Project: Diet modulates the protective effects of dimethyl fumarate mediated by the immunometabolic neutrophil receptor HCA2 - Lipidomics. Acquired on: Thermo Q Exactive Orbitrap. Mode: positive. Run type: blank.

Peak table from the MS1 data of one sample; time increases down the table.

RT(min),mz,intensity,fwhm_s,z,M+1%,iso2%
33.99,905.834,3.0e4,52,-,-,-
33.99,921.822,2.1e4,7,-,-,-
33.99,431.917,2.1e4,106,-,-,-
33.99,340.157,1.9e4,13,-,-,-
33.99,496.908,1.9e4,20,-,-,-
34.02,557.806,2.6e4,100,-,-,-
34.02,722.504,2.0e4,16,-,-,-
34.02,502.971,2.0e4,35,-,-,-
34.02,911.806,1.9e4,31,-,-,-
34.02,1275.787,1.7e4,13,-,-,-
34.04,743.707,2.4e4,78,-,-,-
34.04,545.869,2.3e4,27,-,-,-
34.04,571.822,2.2e4,9,-,-,-
34.04,651.667,2.2e4,98,-,-,-
34.04,424.363,2.1e4,58,-,-,-
34.04,708.511,2.0e4,39,-,-,-
34.04,694.715,1.9e4,13,-,-,-
34.04,922.839,1.9e4,11,-,-,-
34.04,537.952,1.7e4,12,-,-,-
34.06,1003.847,2.5e4,11,-,-,-
34.06,610.528,2.5e4,183,-,-,-
34.06,888.929,2.3e4,13,-,-,-
34.06,1111.780,2.2e4,23,-,-,-
34.06,589.535,1.8e4,21,-,-,-
34.06,853.726,1.7e4,9,-,-,-
34.08,1006.830,3.1e4,32,-,-,-
34.08,1264.761,2.5e4,37,-,-,-
34.08,1142.804,2.4e4,17,-,-,-
34.08,791.827,1.6e4,15,-,-,-
34.11,576.522,3.1e4,485,-,-,-
34.11,1261.772,3.0e4,40,-,-,-
34.11,1314.751,2.5e4,110,-,-,-
34.11,1046.871,2.1e4,11,-,-,-
34.11,879.740,1.8e4,8,-,-,-
34.13,608.394,2.0e4,13,-,-,-
34.13,802.867,1.8e4,9,-,-,-
34.15,962.831,2.4e4,21,-,-,-
34.15,1063.778,2.2e4,44,-,-,-
34.15,845.846,2.2e4,8,-,-,-
34.15,679.898,2.1e4,23,-,-,-
34.15,686.201,1.7e4,13,-,-,-
34.15,1223.795,1.7e4,17,-,-,-
34.17,706.659,2.9e4,750,-,-,-
34.17,743.865,2.8e4,143,-,-,-
34.17,975.817,2.6e4,27,-,-,-
34.17,1318.739,2.1e4,13,-,-,-
34.17,1101.032,2.0e4,39,-,-,-
34.17,394.346,1.9e4,36,-,-,-
34.17,482.405,1.9e4,24,-,-,-
34.19,477.858,2.3e4,19,-,-,-
34.19,579.578,2.2e4,52,-,-,-
34.19,638.560,1.8e4,15,-,-,-
34.22,513.842,3.2e4,37,-,-,-
34.22,507.925,2.9e4,69,-,-,-
34.22,649.872,2.6e4,58,-,-,-
34.22,1009.806,2.4e4,16,-,-,-
34.22,510.923,2.3e4,17,-,-,-
34.22,557.806,2.2e4,28,-,-,-
34.22,901.805,1.9e4,17,-,-,-
34.22,1130.787,1.9e4,23,-,-,-
34.24,894.842,2.6e4,67,-,-,-
34.26,802.827,2.2e4,32,-,-,-
34.26,656.582,1.8e4,16,-,-,-
34.26,385.178,1.7e4,28,-,-,-
34.28,340.157,2.2e4,32,-,-,-
34.28,855.740,2.1e4,12,-,-,-
34.28,1058.810,2.0e4,9,-,-,-
34.28,542.452,1.7e4,9,-,-,-
34.28,357.147,1.6e4,15,-,-,-
34.30,1396.753,2.7e4,83,-,-,-
34.30,830.807,2.3e4,214,-,-,-
34.30,1003.831,2.1e4,15,-,-,-
34.30,559.884,1.8e4,19,-,-,-
34.32,995.790,2.3e4,8,-,-,-
34.35,545.869,2.7e4,13,-,-,-
34.35,727.861,2.4e4,21,-,-,-
34.35,595.901,2.3e4,28,-,-,-
34.35,913.827,2.2e4,34,-,-,-
34.35,323.951,1.8e4,13,-,-,-
34.37,481.852,2.9e4,121,-,-,-
34.37,905.756,2.9e4,157,-,-,-
34.37,569.941,2.6e4,34,-,-,-
34.37,822.754,2.3e4,64,-,-,-
34.37,569.977,2.3e4,28,-,-,-
34.37,508.866,2.2e4,40,-,-,-
34.37,309.972,2.2e4,71,-,-,-
34.37,699.830,2.2e4,21,-,-,-
34.37,301.140,2.2e4,47,-,-,-
34.37,924.770,2.1e4,8,-,-,-
34.37,493.910,2.1e4,10,-,-,-
34.37,1179.767,2.1e4,15,-,-,-
34.37,567.869,2.1e4,11,-,-,-
34.37,407.045,2.0e4,16,-,-,-
34.37,681.484,2.0e4,17,-,-,-
34.37,817.779,1.9e4,14,-,-,-
34.39,829.854,2.4e4,55,-,-,-
34.39,571.822,2.2e4,37,-,-,-
34.39,607.509,1.8e4,11,-,-,-
34.39,496.421,1.8e4,13,-,-,-
34.42,1038.752,1.8e4,16,-,-,-
34.44,978.883,2.8e4,152,-,-,-
34.44,907.832,2.5e4,8,-,-,-
34.44,1022.824,2.4e4,11,-,-,-
34.44,686.201,1.9e4,24,-,-,-
34.44,689.893,1.7e4,16,-,-,-
34.46,827.709,2.4e4,49,-,-,-
34.46,824.768,1.9e4,36,-,-,-
34.46,901.806,1.9e4,13,-,-,-
34.46,761.094,1.9e4,13,-,-,-
34.46,853.725,1.9e4,25,-,-,-
34.46,968.851,1.8e4,27,-,-,-
34.46,806.840,1.8e4,9,-,-,-
34.49,915.827,2.1e4,35,-,-,-
34.49,608.393,1.8e4,12,-,-,-
34.49,390.957,1.5e4,12,-,-,-
34.49,884.826,1.5e4,14,-,-,-
34.51,451.451,2.9e4,346,-,-,-
34.51,614.483,2.1e4,24,-,-,-
34.51,1046.871,1.9e4,23,-,-,-
34.51,424.363,1.8e4,32,-,-,-
34.51,510.477,1.6e4,9,-,-,-
34.55,693.107,2.6e4,68,-,-,-
34.55,1003.846,2.5e4,14,-,-,-
34.55,1142.803,2.4e4,19,-,-,-
34.55,717.858,2.1e4,21,-,-,-
34.55,431.917,1.9e4,28,-,-,-
34.55,762.720,1.7e4,19,-,-,-
34.55,582.496,1.6e4,10,-,-,-
34.57,938.841,3.3e4,159,-,-,-
34.57,842.908,2.5e4,72,-,-,-
34.57,758.866,2.2e4,21,-,-,-
34.57,825.695,1.7e4,13,-,-,-
34.59,994.813,2.8e4,130,-,-,-
34.59,894.843,2.4e4,41,-,-,-
34.59,523.515,1.9e4,21,-,-,-
34.59,371.315,1.9e4,54,-,-,-
34.59,399.325,1.6e4,15,-,-,-
34.61,975.818,3.3e4,9,-,-,-
34.61,801.824,3.3e4,598,-,-,-
34.61,1155.810,2.8e4,72,-,-,-
34.61,1382.733,2.0e4,12,-,-,-
34.61,1130.785,2.0e4,20,-,-,-
34.61,1184.758,2.0e4,13,-,-,-
34.61,791.826,1.8e4,16,-,-,-
34.61,656.582,1.7e4,8,-,-,-
34.64,880.827,2.8e4,80,-,-,-
34.64,516.903,2.1e4,38,-,-,-
34.64,310.235,2.0e4,84,-,-,-
34.64,786.867,1.7e4,16,-,-,-
34.66,926.826,3.0e4,296,-,-,-
34.66,927.803,2.7e4,132,-,-,-
34.66,995.790,2.5e4,60,-,-,-
34.66,747.886,2.4e4,28,-,-,-
34.66,900.800,2.4e4,9,-,-,-
34.66,1195.766,2.0e4,12,-,-,-
34.66,462.503,1.9e4,16,-,-,-
34.66,888.929,1.8e4,24,-,-,-
34.66,523.863,1.8e4,13,-,-,-
34.68,761.718,3.2e4,399,-,-,-
34.68,897.877,2.3e4,9,-,-,-
34.68,818.781,2.3e4,22,-,-,-
34.68,1032.855,2.2e4,45,-,-,-
34.68,551.548,2.1e4,16,-,-,-
34.68,567.552,2.0e4,50,-,-,-
34.68,829.082,1.9e4,85,-,-,-
34.68,482.405,1.7e4,20,-,-,-
34.68,679.698,1.7e4,7,-,-,-
34.70,1264.765,3.1e4,43,-,-,-
34.70,924.769,2.5e4,34,-,-,-
34.70,508.866,1.9e4,9,-,-,-
34.70,1101.031,1.8e4,18,-,-,-
34.72,626.845,2.6e4,74,-,-,-
34.72,734.689,2.5e4,143,-,-,-
34.72,539.521,2.4e4,104,-,-,-
34.72,811.852,2.4e4,48,-,-,-
34.72,845.846,2.2e4,12,-,-,-
34.72,635.856,2.2e4,40,-,-,-
34.72,727.862,2.1e4,24,-,-,-
34.72,859.816,1.8e4,19,-,-,-
34.75,434.472,3.5e4,406,-,-,-
34.75,1111.781,2.5e4,9,-,-,-
34.75,948.815,2.3e4,17,-,-,-
34.75,1277.769,2.2e4,13,-,-,-
34.75,878.817,2.1e4,45,-,-,-
34.75,477.858,2.0e4,17,-,-,-
34.75,649.872,1.9e4,12,-,-,-
34.77,607.609,2.0e4,36,-,-,-
34.79,734.757,2.2e4,73,-,-,-
34.79,540.447,2.2e4,35,-,-,-
34.79,496.421,2.1e4,35,-,-,-
34.79,1016.802,1.9e4,20,-,-,-
34.79,1058.811,1.5e4,8,-,-,-
34.82,708.511,2.3e4,36,-,-,-
34.82,545.868,2.1e4,17,-,-,-
34.82,757.880,2.0e4,8,-,-,-
34.82,309.972,2.0e4,12,-,-,-
34.84,1168.747,2.5e4,29,-,-,-
34.84,922.839,2.3e4,11,-,-,-
34.84,840.836,1.9e4,10,-,-,-
34.84,567.869,1.7e4,17,-,-,-
34.84,619.620,1.7e4,21,-,-,-
34.86,1314.750,2.8e4,30,-,-,-
34.86,975.816,2.6e4,13,-,-,-
34.86,1267.743,2.0e4,8,-,-,-
34.86,614.483,1.7e4,15,-,-,-
34.86,628.374,1.7e4,11,-,-,-
34.88,1006.830,3.1e4,63,-,-,-
34.88,431.916,2.4e4,13,-,-,-
34.88,385.178,1.6e4,10,-,-,-
34.88,469.329,1.5e4,12,-,-,-
34.90,880.827,2.6e4,76,-,-,-
34.90,1101.031,2.1e4,23,-,-,-
34.92,496.907,1.8e4,13,-,-,-
34.92,617.566,1.6e4,15,-,-,-
34.95,1090.808,2.4e4,26,-,-,-
34.95,570.958,2.2e4,18,-,-,-
34.95,394.346,2.1e4,13,-,-,-
34.97,1043.804,2.6e4,13,-,-,-
34.97,922.755,2.5e4,27,-,-,-
34.97,1184.758,2.1e4,12,-,-,-
34.97,854.856,1.8e4,20,-,-,-
34.97,983.814,1.7e4,17,-,-,-
35.01,579.577,2.8e4,65,-,-,-
35.01,722.504,2.4e4,69,-,-,-
35.01,1063.777,2.3e4,29,-,-,-
35.01,572.873,2.3e4,21,-,-,-
35.01,424.363,2.2e4,48,-,-,-
35.01,1266.760,2.1e4,12,-,-,-
35.01,704.861,2.1e4,8,-,-,-
35.01,916.960,1.8e4,23,-,-,-
35.01,523.864,1.8e4,8,-,-,-
35.03,660.616,2.3e4,135,-,-,-
35.03,721.649,2.1e4,20,-,-,-
35.03,827.709,1.9e4,27,-,-,-
35.03,1195.768,1.8e4,11,-,-,-
35.06,1209.782,3.3e4,168,-,-,-
35.06,558.857,3.0e4,125,-,-,-
35.06,774.920,2.5e4,102,-,-,-
35.06,608.394,2.4e4,40,-,-,-
35.06,561.504,2.2e4,64,-,-,-
35.06,371.315,2.0e4,20,-,-,-
35.06,340.157,2.0e4,16,-,-,-
35.06,309.935,1.4e4,7,-,-,-
35.08,1130.786,2.6e4,18,-,-,-
35.08,604.554,2.5e4,158,-,-,-
35.08,401.341,2.5e4,80,-,-,-
35.08,1019.028,2.5e4,64,-,-,-
35.08,540.948,2.4e4,161,-,-,-
35.08,922.836,2.1e4,8,-,-,-
35.08,494.850,2.0e4,11,-,-,-
35.08,761.094,1.7e4,11,-,-,-
35.10,551.546,2.4e4,10,-,-,-
35.10,558.902,2.4e4,93,-,-,-
35.10,1034.770,2.2e4,12,-,-,-
35.10,968.851,2.1e4,17,-,-,-
35.10,1223.794,2.1e4,24,-,-,-
35.12,839.844,3.0e4,72,-,-,-
35.12,1062.798,2.9e4,29,-,-,-
35.12,1033.044,2.4e4,100,-,-,-
35.12,1139.816,2.4e4,15,-,-,-
35.12,441.297,2.0e4,48,-,-,-
35.12,571.822,1.7e4,11,-,-,-
35.15,822.754,2.8e4,20,-,-,-
35.15,867.876,2.6e4,133,-,-,-
35.15,499.904,2.4e4,131,-,-,-
35.15,709.871,2.3e4,7,-,-,-
35.15,966.782,2.2e4,41,-,-,-
35.15,791.826,1.8e4,31,-,-,-
35.17,1314.748,2.5e4,7,-,-,-
35.17,947.828,2.2e4,15,-,-,-
35.17,833.869,2.1e4,98,-,-,-
35.17,984.778,1.8e4,16,-,-,-
35.19,511.490,2.8e4,135,-,-,-
35.19,774.796,2.7e4,30,-,-,-
35.19,789.749,2.4e4,168,-,-,-
35.19,1277.768,1.9e4,9,-,-,-
35.19,635.855,1.9e4,9,-,-,-
35.19,567.552,1.8e4,23,-,-,-
35.22,556.442,3.3e4,934,-,-,-
35.22,600.467,2.6e4,75,-,-,-
35.22,1261.772,2.5e4,55,-,-,-
35.22,1198.770,2.3e4,7,-,-,-
35.22,901.805,2.2e4,7,-,-,-
35.22,469.328,2.1e4,16,-,-,-
35.22,855.740,1.9e4,9,-,-,-
35.24,509.957,3.1e4,162,-,-,-
35.24,632.651,2.5e4,125,-,-,-
35.24,760.220,2.2e4,26,-,-,-
35.24,541.910,2.0e4,9,-,-,-
35.24,681.483,1.9e4,14,-,-,-
35.26,913.828,2.6e4,16,-,-,-
35.26,1318.737,2.3e4,14,-,-,-
35.26,595.900,2.2e4,40,-,-,-
35.28,675.878,2.5e4,73,-,-,-
35.28,932.792,2.0e4,27,-,-,-
35.28,614.483,2.0e4,28,-,-,-
35.28,514.420,1.9e4,15,-,-,-
35.28,649.872,1.9e4,24,-,-,-
35.30,859.816,2.5e4,9,-,-,-
35.30,1210.789,2.3e4,20,-,-,-
35.30,502.971,2.2e4,45,-,-,-
35.30,551.545,1.8e4,15,-,-,-
35.32,1220.825,3.2e4,767,-,-,-
35.32,338.003,2.2e4,11,-,-,-
35.32,818.781,2.1e4,14,-,-,-
35.32,537.952,2.0e4,9,-,-,-
35.32,894.901,2.0e4,13,-,-,-
35.34,545.868,2.2e4,17,-,-,-
35.34,743.707,2.1e4,21,-,-,-
35.34,858.837,1.9e4,18,-,-,-
35.34,948.816,1.9e4,14,-,-,-
35.34,628.374,1.7e4,21,-,-,-
35.37,867.877,3.3e4,17,-,-,-
35.37,1116.772,2.4e4,99,-,-,-
35.37,694.715,2.1e4,61,-,-,-
35.37,1184.757,2.1e4,27,-,-,-
35.37,824.768,1.8e4,13,-,-,-
35.37,1052.765,1.7e4,10,-,-,-
35.37,970.765,1.6e4,12,-,-,-
35.39,842.907,2.4e4,24,-,-,-
35.39,1074.815,2.3e4,56,-,-,-
35.39,1332.750,2.1e4,17,-,-,-
35.39,952.811,2.1e4,9,-,-,-
35.39,802.827,1.8e4,21,-,-,-
35.39,854.854,1.7e4,12,-,-,-
35.39,879.740,1.6e4,19,-,-,-
35.39,437.416,1.6e4,18,-,-,-
35.41,894.842,2.1e4,12,-,-,-
35.41,567.552,1.8e4,17,-,-,-
35.41,686.201,1.6e4,12,-,-,-
35.43,638.946,2.2e4,92,-,-,-
35.43,994.812,2.1e4,42,-,-,-
35.45,490.425,2.8e4,198,-,-,-
35.45,1168.747,2.7e4,31,-,-,-
35.45,682.886,2.7e4,49,-,-,-
35.45,1179.768,2.3e4,11,-,-,-
35.45,482.405,2.1e4,32,-,-,-
35.45,1090.807,2.1e4,16,-,-,-
35.45,301.140,1.8e4,21,-,-,-
35.45,496.420,1.8e4,12,-,-,-
35.48,777.858,3.3e4,9,-,-,-
35.48,623.635,3.1e4,242,-,-,-
35.48,922.756,2.5e4,28,-,-,-
35.48,462.503,2.3e4,33,-,-,-
35.48,907.829,2.1e4,10,-,-,-
35.50,626.844,3.4e4,105,-,-,-
35.50,563.558,3.1e4,669,-,-,-
35.50,746.765,2.8e4,610,-,-,-
35.50,608.393,2.5e4,30,-,-,-
35.50,558.857,2.4e4,77,-,-,-
35.50,589.535,2.3e4,44,-,-,-
35.50,761.094,2.2e4,10,-,-,-
35.50,919.814,2.1e4,29,-,-,-
35.50,908.861,2.0e4,7,-,-,-
35.50,1030.816,1.9e4,15,-,-,-
35.50,381.314,1.5e4,8,-,-,-
35.52,850.785,2.0e4,24,-,-,-
35.52,1101.030,1.8e4,25,-,-,-
35.55,507.925,2.4e4,70,-,-,-
35.55,1314.748,1.9e4,20,-,-,-
35.55,385.178,1.5e4,21,-,-,-
35.57,713.846,3.3e4,109,-,-,-
35.57,537.952,2.5e4,20,-,-,-
35.57,510.923,2.5e4,40,-,-,-
35.57,513.842,2.2e4,12,-,-,-
35.57,493.909,2.2e4,29,-,-,-
35.57,496.907,2.1e4,11,-,-,-
35.57,635.640,1.8e4,13,-,-,-
35.57,591.886,1.8e4,11,-,-,-
35.62,649.871,2.3e4,13,-,-,-
35.62,477.858,2.2e4,16,-,-,-
35.62,708.511,2.1e4,75,-,-,-
35.62,533.472,2.1e4,8,-,-,-
35.64,681.483,1.9e4,9,-,-,-
35.64,407.044,1.7e4,17,-,-,-
35.66,709.871,3.0e4,18,-,-,-
35.66,1057.818,2.6e4,16,-,-,-
35.66,310.235,2.3e4,54,-,-,-
35.66,1036.761,2.1e4,17,-,-,-
35.66,309.935,1.8e4,13,-,-,-
35.68,1130.788,2.7e4,10,-,-,-
35.68,827.709,2.6e4,13,-,-,-
35.68,926.825,2.6e4,84,-,-,-
35.68,431.916,2.5e4,65,-,-,-
35.68,1052.767,2.3e4,16,-,-,-
35.68,1111.780,2.1e4,17,-,-,-
35.68,858.888,2.0e4,9,-,-,-
35.68,679.698,1.9e4,25,-,-,-
35.68,496.420,1.7e4,15,-,-,-
35.70,1139.813,2.5e4,35,-,-,-
35.70,628.374,2.0e4,11,-,-,-
35.70,825.694,1.7e4,14,-,-,-
35.70,584.473,1.6e4,10,-,-,-
35.72,1063.777,2.7e4,13,-,-,-
35.74,888.928,2.1e4,39,-,-,-
35.74,874.784,1.8e4,28,-,-,-
35.76,1193.786,3.0e4,153,-,-,-
35.76,858.837,2.2e4,19,-,-,-
35.76,279.231,1.9e4,23,-,-,-
35.79,1116.772,3.0e4,62,-,-,-
